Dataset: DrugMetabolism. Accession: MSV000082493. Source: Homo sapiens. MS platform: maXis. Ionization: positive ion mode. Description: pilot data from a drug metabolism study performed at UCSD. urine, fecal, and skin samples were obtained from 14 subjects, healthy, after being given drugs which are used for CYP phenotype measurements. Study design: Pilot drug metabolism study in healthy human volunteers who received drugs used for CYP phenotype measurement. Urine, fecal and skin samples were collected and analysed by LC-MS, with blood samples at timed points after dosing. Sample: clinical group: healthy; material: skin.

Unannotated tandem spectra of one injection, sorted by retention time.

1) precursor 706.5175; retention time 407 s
strong (>30%): 115.107 117.086 173.150 175.129 233.172 365.135 704.465
medium (5-30%): 101.091 174.154 231.193 283.262 291.218 366.140 704.963

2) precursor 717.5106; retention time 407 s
strong (>30%): 115.106 117.086 173.151 214.151 243.177 330.239 714.554 715.562
medium (5-30%): 116.107 231.193 233.168 272.193 301.719 713.558

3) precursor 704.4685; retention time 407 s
strong (>30%): 115.108 117.087 173.149 175.130 283.264 365.134
medium (5-30%): 115.070 137.103 157.120 233.175 291.214 366.136 700.495 704.461

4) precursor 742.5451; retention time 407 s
strong (>30%): 99.076 117.087 175.136 233.171 291.213
medium (5-30%): 108.080 115.069 157.117 166.121 262.200 309.225 397.373 433.297 466.345

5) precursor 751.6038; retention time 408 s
strong (>30%): 117.087 175.132 751.605
medium (5-30%): 99.079 115.069 137.102 157.100 166.134 186.120 215.146 233.184 244.166 563.399 698.498

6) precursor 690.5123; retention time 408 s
strong (>30%): 81.025 115.107 117.086 173.151 185.132 214.155 231.195 233.173 243.174 272.195
medium (5-30%): 115.071 137.103 175.131 289.240

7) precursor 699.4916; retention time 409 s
strong (>30%): 699.490
medium (5-30%): 115.107 117.087 173.149 186.122 233.173 247.826 267.181 409.260 467.310 617.460 696.005 696.509 697.013

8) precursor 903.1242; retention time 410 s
strong (>30%): 901.612 903.123
medium (5-30%): 117.086 373.930 679.472 841.750 899.130 899.631 900.149 900.645 901.146
weak (<5%): 101.093 395.357 771.940

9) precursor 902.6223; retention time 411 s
strong (>30%): 902.618
medium (5-30%): 158.126 233.174 291.215 447.285 505.329 795.606 899.724 900.144 900.645
weak (<5%): 185.111 514.893 654.935 900.336

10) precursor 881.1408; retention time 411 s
strong (>30%): 115.071 117.086 137.102 166.126 175.130 204.150 233.173 262.195 291.219 349.258
medium (5-30%): 108.082 195.147 407.296 465.343

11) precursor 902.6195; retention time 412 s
strong (>30%): 902.621
medium (5-30%): 900.140 900.642
weak (<5%): 175.134 244.167 447.298 505.350 563.364 621.414 664.382 679.459 795.583 853.591 899.640

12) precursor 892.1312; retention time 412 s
strong (>30%): 99.075 101.090 117.086 157.119 175.130 186.122 215.144 233.175 244.164 273.187 302.207 389.262 563.370 888.101

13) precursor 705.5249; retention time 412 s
strong (>30%): 117.087 175.131 365.135
medium (5-30%): 99.074 115.107 137.104 166.126 173.151 176.135 232.202 233.175 283.264 291.217 366.138

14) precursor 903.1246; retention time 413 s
strong (>30%): 903.122
medium (5-30%): 900.147 900.651 901.141 901.608
weak (<5%): 186.119 215.144 273.181 302.212 447.295 505.347 563.376 621.424 899.626

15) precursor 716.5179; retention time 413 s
strong (>30%): 81.025 115.107 173.152 185.133 214.155 231.193 713.562
medium (5-30%): 243.174 272.696 283.266 301.217 313.202 485.264 714.557

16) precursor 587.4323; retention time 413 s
strong (>30%): 99.077 108.083 117.087 137.102 166.124 175.131 291.216 558.013
medium (5-30%): 87.039 157.120 195.149 215.166 349.256 425.315

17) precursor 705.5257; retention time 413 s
strong (>30%): 115.108 117.086 173.151 175.130 233.173 365.137
medium (5-30%): 99.074 101.091 115.070 137.104 283.260 291.216 366.139 407.301

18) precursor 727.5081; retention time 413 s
strong (>30%): 725.588 727.508
medium (5-30%): 309.278 725.029
weak (<5%): 81.026 115.108 117.085 173.154 214.152 243.176 289.244 664.456 725.167 725.841

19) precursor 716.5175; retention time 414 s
strong (>30%): 81.025 101.090 115.107 117.087 173.150 175.131 185.131 214.153 231.194 243.174 272.198 301.218
medium (5-30%): 233.174 289.236

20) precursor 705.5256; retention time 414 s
strong (>30%): 115.107 117.086 173.150 175.130 233.173 365.136
medium (5-30%): 99.077 101.092 108.082 115.070 204.153 291.212 366.138 407.302

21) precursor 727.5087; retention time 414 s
strong (>30%): 727.509
medium (5-30%): 173.148 725.029 725.548 725.588
weak (<5%): 115.107 175.127 185.133 214.154 243.177 291.220 309.279 664.446 725.848

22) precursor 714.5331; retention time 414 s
strong (>30%): 115.107 117.086 173.150 185.132 214.152 231.196 243.177 272.196
medium (5-30%): 81.023 99.073 175.128 233.175 289.234 371.241

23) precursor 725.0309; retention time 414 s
strong (>30%): 173.152 175.129 185.132 214.153 243.177 309.282 371.240 495.269 552.328 607.392 663.454 664.461 725.028
medium (5-30%): 665.447

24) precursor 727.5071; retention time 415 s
strong (>30%): 727.507
medium (5-30%): 725.030 725.535 725.590
weak (<5%): 115.106 117.087 185.129 214.155 231.191 272.701 301.218 309.280 418.800 725.161

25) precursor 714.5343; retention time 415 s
strong (>30%): 115.107 117.086 173.151 185.132 214.154 231.193 233.175 243.174 272.198
medium (5-30%): 81.024 301.219 330.240 330.742 712.487

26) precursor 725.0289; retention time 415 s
strong (>30%): 115.108 173.149 233.180 243.174 309.279 551.334 663.458 664.459 725.024
medium (5-30%): 117.087 214.153 272.203 607.385 723.513

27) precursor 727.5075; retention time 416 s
strong (>30%): 727.508
medium (5-30%): 725.030 725.531 725.586
weak (<5%): 115.106 117.090 173.150 185.132 214.157 243.172 272.196 301.217 309.277 725.831

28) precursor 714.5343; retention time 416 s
strong (>30%): 115.108 117.087 173.151 185.130 214.154 231.192 233.175 243.175
medium (5-30%): 81.024 174.154 175.130 272.197 301.215 429.283

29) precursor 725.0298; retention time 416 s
strong (>30%): 173.152 214.153 663.452 725.031
medium (5-30%): 115.105 175.132 185.130 231.199 243.175 371.238 551.327 607.392 608.406 664.448

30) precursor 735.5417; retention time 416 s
strong (>30%): 115.109 117.086 173.150 175.135 733.984
medium (5-30%): 101.090 137.099 157.118 174.147 232.182 233.172 291.212 523.389 733.494

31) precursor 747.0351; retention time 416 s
strong (>30%): 81.026 108.080 115.108 117.085 173.151 175.133 231.195 233.173 243.178 272.197 273.188 301.218
medium (5-30%): 101.092 309.280

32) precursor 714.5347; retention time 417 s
strong (>30%): 81.025 115.107 173.150 185.132 214.154 231.194 243.174
medium (5-30%): 101.091 117.087 175.131 233.172 272.195 289.238 301.216

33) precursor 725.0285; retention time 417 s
strong (>30%): 173.151 663.452 725.028
medium (5-30%): 115.108 175.128 214.154 231.195 243.172 272.206 551.326 607.391 608.390 664.472 665.456

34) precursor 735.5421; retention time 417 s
strong (>30%): 115.108 117.085 173.152 175.130 233.173 733.489
medium (5-30%): 191.164 231.197 232.190 255.220 349.259 407.302 733.551 733.983

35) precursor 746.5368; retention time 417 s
strong (>30%): 115.107 117.090 173.152 174.154 175.131 214.155 233.173 272.198 309.277
medium (5-30%): 99.075 231.191 243.174 291.216 301.219

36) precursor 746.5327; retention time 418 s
strong (>30%): 101.092 115.108 117.087 173.151 185.132 214.156 243.177 272.196
medium (5-30%): 108.080 137.104 175.131 215.147 233.169 359.258

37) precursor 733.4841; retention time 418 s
strong (>30%): 115.107 117.086 173.151 175.131 233.177
medium (5-30%): 99.071 231.192 289.238 291.215 349.260 465.346 729.031 729.517 733.494

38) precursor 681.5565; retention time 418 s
strong (>30%): 337.104 365.136 681.563
medium (5-30%): 117.085 175.130 338.108 366.139 625.384
weak (<5%): 108.081 137.102 195.146 291.220 679.584

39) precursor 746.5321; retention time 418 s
strong (>30%): 115.107 117.086 173.151 214.154 233.176 243.173 301.212
medium (5-30%): 99.076 108.082 137.102 175.130 185.131 272.197 309.282

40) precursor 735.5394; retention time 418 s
strong (>30%): 115.108 117.086 173.151 175.133 291.219 733.484 733.982
medium (5-30%): 101.091 115.070 145.118 203.160 231.196 233.176 612.446

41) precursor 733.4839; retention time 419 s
strong (>30%): 115.107 117.086 175.130 233.173 729.514 730.011
medium (5-30%): 173.149 203.160 290.229 309.277 349.257 407.298 421.228 730.764

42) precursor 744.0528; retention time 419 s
strong (>30%): 117.087 173.151 175.130 214.153
medium (5-30%): 108.081 115.072 115.110 185.134 231.196 233.172 243.171 272.197 301.218 309.280

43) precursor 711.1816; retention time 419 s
strong (>30%): 115.107 117.086 173.150 175.130 214.156 231.194 233.173 272.196 365.136 707.583 708.584 709.591
medium (5-30%): 366.137 367.144

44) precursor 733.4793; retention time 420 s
strong (>30%): 115.108 117.087 173.149 175.131 233.173 291.216 729.513 730.023
medium (5-30%): 116.111 174.155 231.195 292.218 407.296 465.344

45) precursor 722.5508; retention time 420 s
strong (>30%): 115.108 173.151 175.130 185.131 214.151 243.176 283.261 313.189 607.390 663.460 664.461
medium (5-30%): 272.198 347.274 552.336

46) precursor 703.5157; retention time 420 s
strong (>30%): 115.107 117.086 173.150 175.131 233.172
medium (5-30%): 99.074 101.092 108.079 157.119 174.151 231.195 291.216 365.137 366.142

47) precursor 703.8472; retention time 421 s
strong (>30%): 115.107 117.087 173.151 175.130 233.174 365.135
medium (5-30%): 99.076 101.091 115.072 137.104 174.141 231.194 291.218 349.255

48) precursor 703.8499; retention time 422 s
strong (>30%): 115.107 117.087 173.151 175.131 233.173 291.214 365.136
medium (5-30%): 99.075 115.072 137.104 157.119 262.196 349.258 366.136

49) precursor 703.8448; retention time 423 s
strong (>30%): 115.107 117.087 173.151 175.131 233.172 291.217 365.137
medium (5-30%): 87.038 101.091 108.082 115.071 137.104 349.259 366.141

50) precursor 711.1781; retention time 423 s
strong (>30%): 365.136 707.578 708.582
medium (5-30%): 108.078 117.087 137.097 166.124 173.149 175.131 204.150 233.173 366.139 679.471 709.583

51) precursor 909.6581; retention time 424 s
strong (>30%): 115.068 117.087 157.119 166.124 175.130 233.174 262.194
medium (5-30%): 87.039 137.104 159.137 195.146 224.169 291.211 349.259

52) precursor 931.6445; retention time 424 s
strong (>30%): 931.638
medium (5-30%): 87.039 621.423 655.696 735.491 737.500 795.544 857.593 929.167 929.672
weak (<5%): 193.772 313.309 523.837 928.445

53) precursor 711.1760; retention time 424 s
strong (>30%): 117.086 175.129 233.175 365.136 707.584 708.578 709.588
medium (5-30%): 99.075 108.079 273.189 289.240 366.138 445.284 621.414

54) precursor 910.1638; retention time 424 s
strong (>30%): 101.090 108.080 117.087 175.130 215.167 233.172 262.196 291.218 349.258
medium (5-30%): 99.076 166.127 204.148 320.238 407.304

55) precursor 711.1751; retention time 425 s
strong (>30%): 117.088 166.125 365.137 366.138 707.576 708.585
medium (5-30%): 108.082 115.071 175.126 195.145 215.145 233.174 367.142 709.580

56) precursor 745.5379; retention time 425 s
strong (>30%): 115.106 117.087 173.150 175.130 214.155 233.174 272.200
medium (5-30%): 99.075 101.091 108.081 157.119 174.156 185.134 243.179

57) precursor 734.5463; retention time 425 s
strong (>30%): 115.107 117.087 173.152 175.131 231.196
medium (5-30%): 115.071 157.118 174.140 195.150 233.175 291.214 408.790 731.561 732.519

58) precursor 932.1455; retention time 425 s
strong (>30%): 932.145
medium (5-30%): 101.091 233.174 929.167 929.669 930.183
weak (<5%): 115.073 157.115 273.185 505.333 679.458 853.582 929.891 930.618

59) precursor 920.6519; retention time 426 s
strong (>30%): 117.088 157.103 175.129 186.121 244.161 302.208 302.714 331.232 389.257 505.333 563.382 621.417 679.462 737.498

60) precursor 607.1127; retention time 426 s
strong (>30%): 108.081 115.072 117.085 137.103 166.124 175.133 233.176
medium (5-30%): 99.074 101.087 116.073 176.136 195.148 291.214 541.387

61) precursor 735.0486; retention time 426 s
strong (>30%): 115.107 117.087 173.151 175.130 233.173
medium (5-30%): 99.074 101.092 115.071 118.088 174.150 231.198 291.216 349.254 350.267

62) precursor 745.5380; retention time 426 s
strong (>30%): 81.025 108.081 115.107 117.086 173.151 214.153 231.193 243.174
medium (5-30%): 175.130 185.134 272.197 273.196 301.215 330.244

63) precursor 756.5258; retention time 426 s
strong (>30%): 756.529
medium (5-30%): 754.053 754.551
weak (<5%): 173.152 186.119 195.155 214.147 231.194 243.173 272.196 341.309 467.312 753.561 753.619

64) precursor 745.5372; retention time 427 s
strong (>30%): 115.107 117.087 173.152 175.130 185.133 214.155 243.175 272.196
medium (5-30%): 81.025 231.193 233.172 272.698 301.217 429.280

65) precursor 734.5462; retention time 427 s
strong (>30%): 115.106 117.086 173.150 175.130 233.173
medium (5-30%): 101.091 115.069 118.092 159.134 174.144 203.164 231.195 234.170 291.219

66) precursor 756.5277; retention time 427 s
strong (>30%): 756.528
medium (5-30%): 754.049 754.554
weak (<5%): 117.091 139.070 173.150 185.134 231.204 243.169 272.192 342.913 445.231 505.326 667.882

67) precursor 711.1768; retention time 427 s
strong (>30%): 108.080 117.086 175.130 215.149 233.176 365.136 366.140 707.584 708.585
medium (5-30%): 115.072 157.112 186.123 367.142 709.612

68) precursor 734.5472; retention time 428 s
strong (>30%): 115.107 117.087 173.152 175.131 233.172
medium (5-30%): 99.075 101.092 115.072 174.144 176.132 231.195 291.216 349.257 407.298

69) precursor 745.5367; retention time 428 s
strong (>30%): 115.108 117.087 173.152 175.129 185.133 214.155 231.192 243.175 272.197
medium (5-30%): 81.024 101.092 233.175 301.212 347.284

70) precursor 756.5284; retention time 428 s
strong (>30%): 756.528
medium (5-30%): 754.054 754.553
weak (<5%): 115.071 115.105 173.150 185.139 214.157 272.189 272.697 301.220 330.241 543.378 752.607

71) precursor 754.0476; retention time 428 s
strong (>30%): 115.110 173.147 231.197 243.173 330.742 751.588 751.646 754.046
medium (5-30%): 174.156 175.133 185.131 227.198 311.215 752.076

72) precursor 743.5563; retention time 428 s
strong (>30%): 115.107 117.087 173.150 185.132 214.154 231.194 243.176 272.196 301.219
medium (5-30%): 81.026 159.139 175.133 233.179 330.234

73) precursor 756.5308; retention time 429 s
strong (>30%): 756.529
medium (5-30%): 754.053 754.550
weak (<5%): 115.108 173.151 185.133 214.152 231.191 243.174 272.198 301.221 330.238 445.229 745.538

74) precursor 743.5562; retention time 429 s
strong (>30%): 115.106 117.088 173.152 175.131 214.155 231.197 243.176 272.195
medium (5-30%): 81.023 185.131 233.174 272.696 289.233 543.384

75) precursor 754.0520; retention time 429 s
strong (>30%): 173.151 214.155 754.049
medium (5-30%): 81.026 115.108 175.129 185.130 231.178 243.174 272.200 301.206 330.237 746.046 751.602

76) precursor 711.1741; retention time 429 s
strong (>30%): 108.081 117.086 166.128 175.130 215.152 365.135 366.137 707.578 708.579
medium (5-30%): 157.118 186.123 195.804 233.176 447.298

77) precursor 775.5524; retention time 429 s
strong (>30%): 115.108 173.151
medium (5-30%): 81.025 101.090 116.111 117.087 174.156 185.129 215.146 231.204 233.172 243.174 272.198 487.316

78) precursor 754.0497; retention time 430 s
strong (>30%): 173.152 214.152 754.054
medium (5-30%): 81.025 101.093 115.106 117.085 185.133 231.194 243.176 272.198 301.215 371.234 751.569

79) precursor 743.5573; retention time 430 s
strong (>30%): 115.108 117.088 173.151 175.131 185.131 214.154 243.176 272.199
medium (5-30%): 81.025 174.155 231.196 233.175 289.231 301.223

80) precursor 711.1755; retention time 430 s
strong (>30%): 99.076 108.082 117.087 137.102 166.124 175.129 186.123 215.144 233.173 365.134 366.138 707.575 708.587
medium (5-30%): 273.194

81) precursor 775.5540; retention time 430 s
strong (>30%): 115.107 117.085 173.151 175.132 214.157
medium (5-30%): 101.090 174.155 185.133 186.127 231.193 243.175 272.200 289.240 301.719

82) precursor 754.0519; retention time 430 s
strong (>30%): 173.150 754.048
medium (5-30%): 101.090 115.106 117.087 185.134 214.157 231.199 243.178 272.196 272.697 301.218 751.576 751.630

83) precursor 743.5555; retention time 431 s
strong (>30%): 81.025 115.108 117.086 173.151 185.133 214.152 231.194 243.174 272.199
medium (5-30%): 101.093 175.131 233.172 272.696 301.216

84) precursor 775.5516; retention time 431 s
strong (>30%): 115.107 117.085 173.150 185.134 214.159 231.193
medium (5-30%): 101.090 175.127 233.172 243.169 272.197 301.213 505.333 737.505

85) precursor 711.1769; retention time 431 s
strong (>30%): 117.085 166.124 175.131 215.148 233.174 365.133 366.137 505.333 707.591 708.580
medium (5-30%): 108.081 186.121 196.134 447.302

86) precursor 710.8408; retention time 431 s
strong (>30%): 117.086 137.104 166.126 175.128 365.137 366.138
medium (5-30%): 101.092 108.081 157.119 215.147 233.174 273.188 291.214 707.579

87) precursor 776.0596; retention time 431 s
strong (>30%): 115.108 173.150 243.173
medium (5-30%): 117.087 175.130 185.133 214.153 231.193 233.171 272.193 289.237 330.241 388.275 745.545

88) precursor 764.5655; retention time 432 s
strong (>30%): 115.108 117.087 173.153 175.131 233.174 763.006
medium (5-30%): 115.069 231.195 232.184 291.215 349.260 407.300 523.392 762.504

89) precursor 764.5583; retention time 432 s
strong (>30%): 115.106 117.085 173.151 175.129 233.173 762.502 763.002
medium (5-30%): 87.037 174.149 234.181 253.199 274.199 349.273 523.378

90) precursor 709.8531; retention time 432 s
strong (>30%): 365.135
medium (5-30%): 115.071 117.086 137.104 157.121 166.125 175.131 186.123 215.148 233.174 244.165 366.140 389.246 707.588

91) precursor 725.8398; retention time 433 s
strong (>30%): 117.087 175.127 213.119 233.172 247.832 291.210 357.204 438.288 495.262 505.333 551.318 607.385 663.442 664.460
